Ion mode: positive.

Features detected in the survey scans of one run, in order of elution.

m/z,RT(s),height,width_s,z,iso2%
616.587,868,6.1e0,8,-,-
101.076,868,2.2e1,13,-,-
291.628,868,9.1e0,4,-,-
286.913,869,1.6e1,4,-,-
568.576,869,7.1e0,3,-,-
144.987,869,1.9e1,15,-,-
443.363,869,8.1e0,4,-,-
448.264,870,3.0e1,4,-,-
137.970,870,1.2e1,4,-,-
508.467,870,1.1e1,7,-,-
476.435,870,7.9e0,5,-,-
466.275,871,3.5e1,7,-,-
448.250,871,3.0e1,6,-,-
115.966,871,2.4e1,11,-,-
113.964,871,1.5e1,5,-,-
507.269,871,1.8e1,3,-,-
608.629,871,1.1e1,5,-,-
596.604,871,1.0e1,5,-,-
510.496,872,1.4e1,7,-,-
101.014,872,8.9e0,6,-,-
186.985,872,3.8e1,22,-,-
142.995,872,2.1e1,11,-,-
483.277,872,2.0e1,2,-,-
537.207,872,1.1e1,5,-,-
578.569,873,1.3e1,3,-,-
156.992,873,8.1e0,4,-,-
165.996,873,1.7e1,9,-,-
485.299,873,1.4e1,2,-,-
616.609,873,8.1e0,4,-,-
518.457,873,7.1e0,3,-,-
506.466,874,1.3e1,4,-,-
102.094,874,1.0e1,7,-,-
352.327,874,8.1e0,4,-,-
311.270,874,3.5e1,7,-,-
482.477,874,1.4e1,3,-,-
580.576,874,1.3e1,3,-,-
636.642,875,1.3e1,5,-,-
466.434,875,1.2e1,4,-,-
304.969,875,1.0e1,6,-,-
641.113,875,8.1e0,4,-,-
102.131,875,1.3e1,16,-,-
662.676,875,7.7e0,5,-,-
311.264,876,3.4e1,8,-,-
141.991,876,3.3e1,4,-,-
142.990,876,2.7e1,3,-,-
245.888,876,2.3e1,4,-,-
606.603,877,1.6e1,5,-,-
144.987,877,1.4e1,5,-,-
632.617,877,1.1e1,3,-,-
182.196,877,9.1e0,7,-,-
100.963,878,9.1e0,7,-,-
113.516,878,6.1e0,5,-,-
570.440,878,6.1e0,3,-,-
100.015,878,2.5e1,21,-,-
284.921,878,2.2e1,5,-,-
282.921,878,7.9e0,3,-,-
645.608,878,7.1e0,5,-,-
466.443,879,1.4e1,4,-,-
532.476,879,1.1e1,3,-,-
534.510,879,1.0e1,5,-,-
498.513,879,9.1e0,6,-,-
592.570,879,8.1e0,4,-,-
566.559,879,2.2e1,8,-,-
602.579,879,1.0e1,4,-,-
541.200,880,2.6e1,8,-,-
639.299,880,2.2e1,5,-,-
639.146,880,1.3e1,5,-,-
141.985,880,4.4e1,5,-,-
101.073,880,2.6e1,11,-,-
505.250,880,2.5e1,4,-,-
608.623,880,1.7e1,4,-,-
594.595,880,1.6e1,5,-,-
101.011,880,1.3e1,7,-,-
616.579,880,1.2e1,3,-,-
185.996,880,1.0e1,5,-,-
724.397,880,9.1e0,3,-,-
578.558,881,1.6e1,7,-,-
490.449,881,1.3e1,5,-,-
101.077,882,3.7e1,3,-,-
510.501,882,1.1e1,4,-,-
117.966,882,1.1e1,11,-,-
591.578,882,8.1e0,6,-,-
245.884,882,2.7e1,6,-,-
468.464,882,1.1e1,5,-,-
504.461,882,1.0e1,6,-,-
102.127,882,9.6e0,5,-,-
469.460,882,7.1e0,8,-,-
112.519,883,2.8e1,4,1,-
582.607,883,9.4e0,8,-,-
149.025,883,7.1e0,4,-,-
284.916,883,3.2e1,5,-,-
505.258,883,2.7e1,4,-,-
270.102,883,2.0e1,3,-,-
555.477,883,5.1e0,5,-,-
241.898,884,1.8e1,6,-,-
588.551,884,1.2e1,7,-,-
244.894,884,9.1e0,4,-,-
313.908,884,1.6e1,4,-,-
178.993,885,7.1e0,4,-,-
304.993,885,6.1e0,4,-,-
